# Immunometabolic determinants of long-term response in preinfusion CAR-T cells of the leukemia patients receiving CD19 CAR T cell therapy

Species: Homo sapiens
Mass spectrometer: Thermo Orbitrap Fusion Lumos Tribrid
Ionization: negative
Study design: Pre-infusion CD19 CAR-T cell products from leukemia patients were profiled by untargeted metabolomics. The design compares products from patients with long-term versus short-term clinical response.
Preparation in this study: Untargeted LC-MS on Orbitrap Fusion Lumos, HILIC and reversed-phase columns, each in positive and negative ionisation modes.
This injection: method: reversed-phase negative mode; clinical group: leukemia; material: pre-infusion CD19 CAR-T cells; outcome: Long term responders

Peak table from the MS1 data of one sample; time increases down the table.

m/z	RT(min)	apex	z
202.4740	10.21	2.9e5	-
202.0357	10.21	1.4e5	-
202.0430	10.21	1.3e5	-
711.0283	10.21	6.3e4	-
599.0146	10.21	5.6e4	-
609.0183	10.21	5.2e4	-
135.8950	10.22	1.5e5	-
202.1088	10.22	1.4e5	-
429.1955	10.23	2.5e5	-
133.9239	10.23	2.1e5	-
118.9244	10.23	1.8e5	-
142.9293	10.23	1.6e5	-
102.9322	10.23	1.4e5	-
128.9288	10.23	1.2e5	-
130.9292	10.23	7.9e4	-
178.2926	10.23	5.3e4	-
113.9265	10.24	1.4e5	-
117.9193	10.24	1.1e5	-
573.0197	10.26	7.6e4	-
543.0285	10.26	5.9e4	-
597.0561	10.26	5.6e4	-
169.0088	10.26	5.4e4	-
613.0122	10.26	5.0e4	-
201.6823	10.28	2.6e5	-
202.0512	10.28	2.6e5	-
201.9996	10.28	1.2e5	-
202.0382	10.28	9.3e4	-
201.6851	10.29	3.5e5	-
202.1027	10.29	2.8e5	-
808.3129	10.29	2.1e5	-
683.0325	10.29	7.8e4	-
330.9826	10.29	7.8e4	-
539.0349	10.29	6.7e4	-
210.9828	10.29	6.4e4	-
331.0210	10.29	5.5e4	-
307.0194	10.29	5.3e4	-
198.9841	10.29	5.1e4	-
555.0291	10.29	4.9e4	-
464.9812	10.29	4.8e4	-
202.0420	10.36	2.1e5	-
808.2861	10.36	9.2e4	-
637.0113	10.38	5.8e4	-
202.0550	10.39	3.5e5	-
830.5935	10.40	6.7e4	-
306.9829	10.40	5.6e4	-
647.0525	10.40	5.4e4	-
599.0147	10.40	5.1e4	-
294.9829	10.40	4.9e4	-
523.0026	10.41	1.9e5	-
567.0088	10.41	1.1e5	-
491.0155	10.41	1.0e5	-
223.0201	10.41	9.0e4	-
293.1798	10.41	8.1e4	-
693.0379	10.41	7.5e4	-
591.0289	10.41	6.8e4	-
697.0488	10.41	6.2e4	-
270.9817	10.41	6.0e4	-
344.9808	10.41	5.8e4	-
319.0198	10.41	5.6e4	-
530.9904	10.41	5.6e4	-
499.0407	10.41	5.5e4	-
599.0357	10.41	5.4e4	-
625.0132	10.41	5.1e4	-
428.9807	10.41	5.0e4	-
169.0087	10.41	5.0e4	-
597.0559	10.41	4.8e4	-
549.0383	10.42	5.9e4	-
258.9818	10.42	5.4e4	-
409.0302	10.42	5.4e4	-
261.0161	10.42	5.1e4	-
182.9851	10.43	7.5e4	-
202.0461	10.46	2.9e5	-
808.3134	10.47	1.6e5	-
565.0123	10.50	2.0e5	-
826.5629	10.50	1.0e5	-
390.9835	10.50	8.5e4	-
391.0207	10.50	6.9e4	-
438.9839	10.50	6.8e4	-
128.9970	10.50	6.2e4	-
263.0129	10.50	5.6e4	-
297.0175	10.50	5.1e4	-
421.0298	10.50	5.0e4	-
537.0181	10.53	2.8e5	-
533.0063	10.53	2.2e5	-
569.0243	10.53	2.1e5	-
601.0309	10.53	1.6e5	-
593.0448	10.53	1.1e5	-
575.0160	10.53	9.9e4	-
281.0038	10.53	9.5e4	-
205.0089	10.53	9.4e4	-
595.0232	10.53	9.3e4	-
675.0473	10.53	8.0e4	-
254.9875	10.53	7.8e4	-
527.0350	10.53	7.8e4	-
543.0285	10.53	7.7e4	-
255.0267	10.53	7.1e4	-
285.0172	10.53	6.8e4	-
641.0253	10.53	6.3e4	-
370.9786	10.53	6.2e4	-
589.0324	10.53	6.2e4	-
